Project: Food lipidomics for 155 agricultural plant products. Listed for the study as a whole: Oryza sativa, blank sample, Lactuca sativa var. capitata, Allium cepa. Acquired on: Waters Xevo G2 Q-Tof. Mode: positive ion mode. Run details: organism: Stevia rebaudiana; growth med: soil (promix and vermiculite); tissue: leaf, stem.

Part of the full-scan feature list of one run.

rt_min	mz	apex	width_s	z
6.31	1031.793	1.5e3	6	-
6.31	715.506	8.3e2	48	-
6.31	783.562	5.1e2	30	-
6.33	844.598	1.5e3	17	-
6.33	682.669	1.3e3	10	-
6.33	747.596	1.1e3	9	-
6.33	165.124	7.6e2	9	-
6.33	695.457	6.8e2	12	-
6.33	575.533	3.9e2	16	-
6.33	808.538	3.6e2	15	-
6.35	748.612	1.3e3	12	-
6.35	831.654	1.2e3	10	-
6.35	885.732	9.9e2	20	-
6.35	786.586	7.3e2	18	-
6.35	170.129	6.8e2	23	-
6.35	689.490	3.9e2	22	-
6.38	1030.770	1.3e3	12	-
6.38	784.556	1.0e3	18	-
6.38	426.296	4.5e2	10	2
6.41	749.620	1.3e3	11	-
6.41	873.259	1.2e3	9	1
6.41	1027.826	1.1e3	9	-
6.41	551.430	8.2e2	12	-
6.41	169.135	4.7e2	10	-
6.41	111.090	4.6e2	13	-
6.41	1461.991	3.5e2	10	-
6.43	760.579	1.6e3	12	-
6.43	780.544	1.5e3	14	-
6.43	907.521	1.4e3	8	-
6.43	846.700	1.3e3	8	1
6.43	892.523	1.3e3	10	-
6.43	1460.949	1.2e3	14	-
6.43	896.526	7.5e2	5	-
6.43	783.574	6.2e2	11	-
6.43	582.465	4.9e2	6	-
6.43	1045.728	4.6e2	6	-
6.43	886.550	3.3e2	9	-
6.45	725.685	1.6e3	7	-
6.45	581.441	1.0e3	11	-
6.45	392.282	5.1e2	12	-
6.45	842.651	4.8e2	10	-
6.45	597.433	3.5e2	15	-
6.47	581.433	1.0e3	10	-
6.47	1460.971	6.7e2	18	-
6.47	781.619	6.0e2	11	-
6.47	575.495	5.7e2	6	-
6.47	909.535	4.3e2	13	-
6.47	1462.931	4.3e2	10	-
6.47	203.183	3.6e2	10	-
6.47	946.775	3.5e2	11	-
6.50	1055.766	9.3e2	5	-
6.50	170.133	7.6e2	8	-
6.50	858.631	7.4e2	10	-
6.50	697.472	6.4e2	31	-
6.52	747.608	1.5e3	7	-
6.52	690.484	1.0e3	6	-
6.52	785.670	6.6e2	8	-
6.52	765.615	5.8e2	8	-
6.52	581.478	5.2e2	18	-
6.52	717.521	3.6e2	12	-
6.53	784.650	1.3e3	9	-
6.53	646.594	1.3e3	6	1
6.53	582.432	6.6e2	7	-
6.53	766.635	5.2e2	10	-
6.53	824.693	4.3e2	3	-
6.53	430.363	3.9e2	16	-
6.54	798.750	1.7e3	5	1
6.54	763.721	6.8e2	5	-
6.54	895.557	6.6e2	8	-
6.54	780.623	6.1e2	11	-
6.54	823.663	4.0e2	7	-
6.54	710.462	3.6e2	14	-
6.56	1076.828	1.6e3	8	1
6.56	605.560	1.4e3	5	-
6.56	391.283	1.4e3	11	-
6.56	606.579	1.1e3	5	-
6.56	149.024	7.3e2	16	-
6.56	885.710	6.4e2	11	-
6.56	688.506	4.0e2	13	-
6.57	634.577	4.4e2	5	-
6.57	696.463	3.4e2	5	-
6.59	537.439	5.2e2	2	-
6.59	756.571	4.9e2	5	-
6.59	555.433	4.5e2	7	-
6.59	781.551	4.0e2	6	-
6.59	518.492	3.6e2	4	-
6.59	727.702	3.2e2	5	-
6.60	874.598	9.0e2	8	-
6.60	1038.828	8.7e2	5	-
6.60	517.498	8.2e2	5	-
6.60	1052.842	6.2e2	3	-
6.60	634.557	3.7e2	7	-
6.60	607.570	3.5e2	7	-
6.61	566.448	1.4e3	7	-
6.61	782.564	1.3e3	8	-
6.61	714.493	9.8e2	11	-
6.61	149.930	8.0e2	13	-
6.61	207.158	3.7e2	5	-
6.61	279.155	3.7e2	6	-
6.61	698.702	3.2e2	2	-
